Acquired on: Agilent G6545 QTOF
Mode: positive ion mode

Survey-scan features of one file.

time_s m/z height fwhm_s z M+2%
577 724.534 2.8e3 18 1 -
578 559.520 1.7e4 3 1 -
578 126.965 1.7e4 96 - -
578 614.598 8.4e3 3 1 -
578 727.384 8.0e3 3 1 -
578 669.331 4.9e3 3 1 -
578 742.420 3.3e3 3 1 -
578 102.955 2.9e3 82 - -
578 682.363 1.4e4 3 1 -
578 124.087 1.1e4 39 - -
578 378.257 5.9e3 5 1 -
578 654.331 5.7e3 3 1 -
578 810.531 4.4e3 11 1 -
579 760.577 1.0e4 4 1 16
579 637.305 8.7e3 3 1 -
579 788.609 7.6e3 4 1 12
579 765.533 6.1e3 5 1 16
579 564.396 3.0e3 15 - -
579 541.404 3.0e3 5 - -
579 625.551 3.0e3 3 - -
579 696.346 2.8e3 3 - -
579 587.551 5.9e3 7 1 -
580 399.395 1.9e4 4 1 -
580 185.117 1.8e4 3 1 -
580 407.295 1.2e4 7 - -
580 744.582 9.7e3 4 1 15
580 139.113 7.4e3 4 - -
580 332.280 6.8e3 4 1 -
580 412.390 5.3e3 5 1 -
580 808.473 5.0e3 4 1 -
580 376.318 4.5e3 4 - -
580 121.101 3.9e3 4 - -
580 456.181 3.5e3 3 - -
580 651.567 1.8e4 3 1 11
580 746.416 1.8e4 3 1 11
580 716.552 1.8e4 5 1 13
580 354.337 1.2e4 5 1 -
580 721.507 9.7e3 4 - -
580 408.299 6.0e3 5 1 -
580 336.326 5.6e3 4 - -
580 701.357 3.2e3 3 - -
581 591.428 6.2e3 6 1 -
581 494.403 4.0e3 5 1 -
581 327.202 3.3e3 16 - -
581 425.288 1.5e4 3 1 -
581 700.557 1.5e4 4 1 13
581 677.481 1.3e4 4 1 13
581 435.290 1.3e4 6 1 -
581 239.149 7.6e3 14 - -
581 589.566 6.6e3 6 1 -
581 420.328 4.2e3 3 - -
582 484.340 9.3e3 6 1 -
582 829.512 7.2e3 3 1 -
582 748.476 3.8e3 3 1 -
582 677.583 3.8e3 3 1 -
582 450.376 3.3e3 5 1 -
582 773.514 2.8e3 7 - -
582 616.613 2.8e3 3 - -
582 633.454 1.8e4 4 1 8
582 195.123 8.4e3 11 - -
582 824.552 6.5e3 5 1 23
582 852.582 5.0e3 5 - -
582 133.086 2.8e3 15 - -
583 370.301 6.6e3 9 - -
583 814.559 4.8e3 10 1 24
583 981.630 3.5e3 4 1 31
583 1000.651 3.1e3 3 1 -
583 617.419 7.7e3 23 - -
583 772.511 5.5e3 8 - -
583 394.375 3.8e3 5 - -
584 381.279 1.2e4 5 1 15
584 283.176 5.0e3 15 1 -
584 151.097 3.9e3 14 - -
584 828.537 1.1e4 6 - -
584 601.566 3.6e3 7 1 -
585 589.245 1.5e4 3 1 14
585 616.413 1.4e4 15 - -
585 480.550 8.6e3 3 1 -
585 523.420 3.2e3 4 - -
586 435.369 7.0e3 4 - -
586 479.395 4.9e3 4 - -
586 561.380 1.4e4 3 1 15
586 512.337 1.4e4 7 1 11
586 482.407 1.3e4 17 - -
586 391.342 1.3e4 7 - -
586 571.416 7.5e3 5 1 -
586 722.519 6.1e3 16 1 -
586 827.491 5.8e3 6 - -
586 624.448 5.4e3 6 - -
586 625.448 4.3e3 6 1 -
586 554.414 3.2e3 5 - -
586 601.372 2.9e3 3 - -
587 592.268 1.4e4 2 - -
587 438.388 9.9e3 7 - -
587 347.316 8.0e3 5 1 -
587 822.536 7.2e3 6 1 -
587 850.567 6.6e3 7 1 -
587 646.457 5.8e3 6 1 25
587 571.460 3.8e3 18 - -
587 770.497 2.8e3 9 - -
587 364.343 1.6e4 9 1 -
587 593.274 1.4e4 3 1 8
587 341.249 9.5e3 4 1 -
587 632.432 4.5e3 9 - -
587 305.211 4.2e3 3 - -
587 315.250 4.0e3 5 - -
587 669.331 3.0e3 2 - -
588 565.404 7.2e3 17 - -
588 581.399 7.2e3 16 - -
588 614.485 6.3e3 25 - -
588 714.390 4.3e3 3 1 -
588 665.583 3.1e3 6 1 -
588 566.411 1.4e4 4 1 -
588 368.271 8.9e3 4 - -
588 388.102 5.2e3 7 1 -
588 554.177 4.3e3 2 - -
588 582.209 3.9e3 2 - -
588 371.102 3.3e3 3 - -
588 353.248 3.0e3 6 - -
589 556.438 6.5e3 10 1 -
589 538.418 7.6e3 3 1 -
589 468.391 6.4e3 21 - -
589 612.456 4.8e3 4 1 -
589 315.232 4.7e3 4 - -
590 386.104 1.1e4 7 1 -
590 628.415 4.6e3 6 - -
590 434.283 4.3e3 5 - -
590 350.327 3.3e3 10 - -
590 970.609 3.1e3 5 1 -
590 438.380 1.1e4 16 - -
590 750.567 3.1e3 5 1 -
590 431.385 3.0e3 3 - -
591 393.285 8.4e3 15 1 -
591 616.444 7.8e3 3 - -
591 102.091 7.4e3 15 - -
591 423.290 6.9e3 4 1 -
591 962.570 5.2e3 2 1 -
591 366.255 3.8e3 6 - -
591 396.327 3.4e3 4 - -
591 645.453 3.0e3 9 - -
591 464.374 7.6e3 5 1 -
591 646.426 7.4e3 3 1 18
591 445.331 7.0e3 4 1 -
591 629.424 6.9e3 5 1 -
591 470.385 6.4e3 3 - -
591 181.122 5.7e3 5 - -
591 432.302 5.6e3 9 - -
591 614.427 5.0e3 11 - -
591 453.785 4.9e3 5 - -
591 392.272 4.7e3 8 - -
591 652.513 4.3e3 3 1 -
591 412.322 4.0e3 4 - -
591 372.257 4.0e3 3 - -
591 417.315 3.3e3 3 - -
591 448.298 3.2e3 4 - -
592 598.403 7.6e3 15 - -
592 419.311 7.1e3 11 - -
592 354.194 5.6e3 5 1 37
592 120.102 5.3e3 8 - -
592 313.168 5.0e3 5 1 41
592 632.428 3.2e3 3 - -
592 384.347 1.6e4 4 1 -
592 708.539 8.1e3 6 1 29
592 512.417 5.6e3 24 - -
592 557.402 4.4e3 6 - -
592 398.239 4.4e3 7 - -
592 296.202 3.8e3 2 - -
592 442.400 3.4e3 3 1 -
592 389.288 3.1e3 10 - -
592 639.282 2.9e3 2 - -
593 338.342 1.6e4 4 1 -
593 406.330 4.3e3 4 1 -
593 555.420 1.9e4 3 - -
593 556.432 9.5e3 3 - -
593 436.294 5.3e3 6 - -
593 424.365 5.0e3 21 - -
594 547.457 9.2e3 3 1 -
594 872.629 3.3e3 3 1 -
594 818.619 3.0e3 3 1 -
594 417.280 2.8e3 7 - -
594 582.457 2.8e3 4 - -
594 405.246 6.4e3 2 1 -
595 289.217 1.9e4 3 1 -
595 341.248 1.6e4 4 1 -
595 630.463 9.6e3 6 1 -
595 419.298 7.9e3 10 - -
595 828.604 4.3e3 3 1 -
595 774.593 3.8e3 4 1 -
595 650.499 3.5e3 4 1 -
595 544.420 2.9e3 4 - -
595 518.411 2.7e3 3 - -
595 611.467 1.4e4 3 1 -
595 773.520 7.3e3 3 1 17
595 666.494 6.5e3 3 1 -
595 546.435 6.1e3 3 - -
595 784.578 5.3e3 3 1 -
595 523.362 4.4e3 3 1 -
595 755.526 4.0e3 3 2 -
595 850.569 4.0e3 3 - -
595 380.211 3.6e3 4 1 39
596 836.587 1.5e4 3 1 17
596 813.511 1.1e4 4 1 15
596 706.525 7.2e3 5 1 -
596 740.552 5.9e3 3 1 18
596 450.301 3.3e3 2 - -
596 473.373 1.3e4 2 1 11
596 696.525 7.1e3 3 1 -
596 730.566 4.9e3 4 1 -
596 557.401 3.6e3 3 - -
596 577.281 3.1e3 2 1 -
596 410.305 2.8e3 2 - -
597 686.541 6.8e3 3 1 -
597 418.287 5.2e3 7 - -
597 733.519 4.1e3 4 2 -
597 652.500 5.8e3 3 1 18
597 711.506 3.7e3 4 2 -
598 642.515 8.4e3 4 1 -
598 689.494 6.0e3 4 2 -
598 608.473 4.1e3 3 - -
598 613.426 4.1e3 3 - -
598 713.984 3.5e3 3 2 -
598 407.294 1.1e4 3 1 -
598 598.489 1.0e4 4 - -
598 569.402 2.8e3 3 1 -
598 626.519 2.8e3 4 1 -
598 223.170 2.8e3 3 - -
599 615.405 1.1e4 8 - -
599 609.453 1.0e4 4 1 -
599 627.461 9.9e3 4 - -
599 407.258 8.1e3 6 1 -
599 806.541 6.5e3 5 1 -
599 451.285 5.1e3 5 1 -
599 520.355 5.0e3 5 1 -
599 380.337 4.5e3 18 1 -
599 555.464 4.3e3 4 - -
599 181.123 3.6e3 6 - -
599 691.971 3.4e3 4 1 -
599 789.516 3.4e3 3 1 -
599 299.201 3.3e3 3 - -
599 449.269 3.2e3 5 1 -
599 463.284 2.9e3 4 1 -
599 368.235 2.9e3 5 1 -
599 341.211 2.9e3 5 - -
599 661.410 8.6e3 5 - -
599 420.302 8.0e3 6 - -
599 479.279 7.1e3 4 1 -
599 381.242 4.6e3 5 1 -
599 644.407 4.3e3 4 - -
599 582.493 4.3e3 4 1 -
599 632.409 4.2e3 6 1 29
599 669.957 4.2e3 3 2 -
599 559.417 3.4e3 4 1 -
599 631.400 3.3e3 4 - -
599 681.496 3.0e3 4 2 -
600 932.441 1.7e4 3 1 -
600 538.467 6.2e3 4 1 -
600 645.465 5.9e3 4 2 -
600 667.480 5.6e3 4 2 -
600 310.311 5.2e3 3 1 -
600 515.392 4.8e3 4 1 -
600 647.944 4.7e3 4 2 -
600 450.415 9.9e3 4 1 -
600 494.441 7.3e3 4 1 -
600 471.365 6.5e3 4 - -
600 427.340 5.5e3 6 1 -
601 934.424 1.5e4 2 1 17
601 917.393 1.0e4 2 1 21
601 623.454 5.6e3 4 2 -
601 625.931 4.9e3 4 2 -
601 659.488 2.8e3 4 2 -
601 939.375 1.2e4 3 1 22
601 990.481 9.2e3 3 1 21
601 406.389 9.0e3 5 1 -
601 975.446 5.6e3 3 1 32
601 465.172 4.7e3 13 - -
601 637.469 2.9e3 3 2 -
602 623.285 1.6e4 3 1 8
602 622.278 1.4e4 3 - -
602 678.493 9.9e3 3 1 -
602 436.310 7.5e3 2 1 -
602 302.248 5.4e3 3 1 -
602 662.415 4.9e3 7 1 17
602 994.477 4.4e3 3 1 24
602 603.918 3.0e3 4 2 -
602 459.395 1.5e4 3 1 6
602 383.313 7.3e3 4 1 -
602 597.394 4.9e3 6 - -
602 449.348 3.1e3 19 - -
602 601.942 3.0e3 3 - -
603 489.357 7.9e3 2 1 -
603 1096.792 6.7e3 3 1 24
603 579.427 3.9e3 3 2 -
603 512.373 3.3e3 2 1 -
603 581.905 2.8e3 3 - -
604 1052.766 6.1e3 4 1 20
604 902.394 5.2e3 5 1 -
604 943.421 7.5e3 5 1 21
604 987.292 4.4e3 4 - -
604 958.444 3.6e3 4 1 21
604 986.488 3.0e3 4 1 27
605 107.414 6.2e3 3 - -
605 107.615 5.2e3 3 - -
605 107.815 3.4e3 3 - -
605 101.882 3.4e3 3 - -
605 107.214 3.0e3 3 - -
606 888.378 3.1e3 4 1 -
606 1008.740 5.2e3 5 1 20
607 907.350 1.6e4 5 1 18
607 1087.218 2.9e3 3 1 57
607 964.714 7.7e3 4 1 21
607 589.415 3.0e3 5 1 -
607 969.666 3.0e3 4 1 -
608 419.296 1.7e4 4 1 -
608 920.688 1.0e4 3 1 16
608 404.308 8.3e3 4 1 10
608 646.421 5.6e3 8 1 -
608 518.216 5.1e3 2 1 48
608 925.642 3.9e3 4 1 17
608 181.123 3.3e3 5 - -
608 694.525 3.0e3 3 1 -
608 876.661 1.2e4 3 1 16
608 414.336 1.0e4 3 1 -
608 645.415 6.4e3 8 - -
608 457.350 5.3e3 7 - -
608 452.395 5.1e3 8 - -
608 881.617 4.0e3 4 1 17
608 381.242 3.3e3 5 1 -
609 220.206 2.0e4 7 1 -
609 102.128 1.6e4 6 1 -
609 832.636 1.2e4 4 1 14
609 615.406 1.0e4 5 - -
609 837.591 7.2e3 4 1 17
609 407.259 7.0e3 6 1 9
609 836.587 6.5e3 4 - -
609 436.313 6.1e3 4 1 -
609 466.411 5.7e3 7 1 -
609 627.404 5.3e3 6 - -
609 399.309 4.7e3 6 1 -
609 479.279 4.7e3 5 - -
609 480.426 4.7e3 7 1 -
609 293.284 4.7e3 3 1 -
609 413.324 4.4e3 6 - -
609 628.410 4.2e3 7 - -
609 808.556 4.2e3 4 1 29
609 487.361 4.1e3 6 1 56
609 465.171 3.2e3 5 - -
609 341.212 2.8e3 5 1 -
609 289.180 2.8e3 5 - -
609 434.282 1.7e4 5 - -
609 435.288 1.2e4 4 - -
609 582.406 1.1e4 6 - -
609 422.384 7.5e3 7 1 -
609 813.512 7.1e3 4 1 25
609 436.400 7.0e3 6 1 -
609 443.335 6.7e3 6 1 -
609 494.566 4.0e3 5 1 -
609 438.380 3.7e3 7 - -
610 788.609 1.2e4 3 1 14
610 793.565 4.2e3 3 1 -
610 449.348 3.8e3 6 1 -
610 501.376 3.4e3 7 - -
610 243.885 5.5e3 6 1 38
610 279.094 4.2e3 5 1 -
610 554.412 3.1e3 5 - -
611 598.437 1.3e4 4 - -
611 744.583 1.1e4 4 1 13
611 376.260 9.0e3 6 1 -
611 408.369 6.0e3 6 - -
611 749.538 4.2e3 4 1 19
611 392.374 3.1e3 6 - -
611 666.369 1.2e4 2 1 8
611 700.557 9.9e3 3 1 14
611 705.512 3.9e3 3 1 -
612 630.427 1.6e4 4 1 -
612 656.531 9.5e3 3 1 18
612 581.400 4.5e3 8 - -
612 661.486 4.3e3 3 1 -
612 621.310 4.0e3 2 1 -
612 680.509 3.4e3 3 1 25
612 566.412 1.7e4 3 - -
612 565.404 7.2e3 3 - -
612 612.505 7.2e3 3 - -
612 429.318 3.8e3 7 - -
612 573.434 3.4e3 3 - -
612 541.404 3.4e3 4 1 -
613 549.410 1.1e4 3 1 -
613 555.419 5.6e3 4 - -
613 524.452 5.1e3 7 1 -
613 476.365 4.7e3 3 1 -
613 611.410 4.1e3 3 - -
613 475.359 3.2e3 3 - -
613 556.430 3.2e3 2 - -
613 464.431 3.0e3 2 - -
613 629.419 9.9e3 4 - -
613 657.416 4.5e3 4 1 23
613 596.508 3.7e3 2 1 -
613 552.483 3.2e3 3 1 -
613 1039.513 2.9e3 2 1 -
614 551.424 1.0e4 3 1 10
614 615.489 6.3e3 8 - -
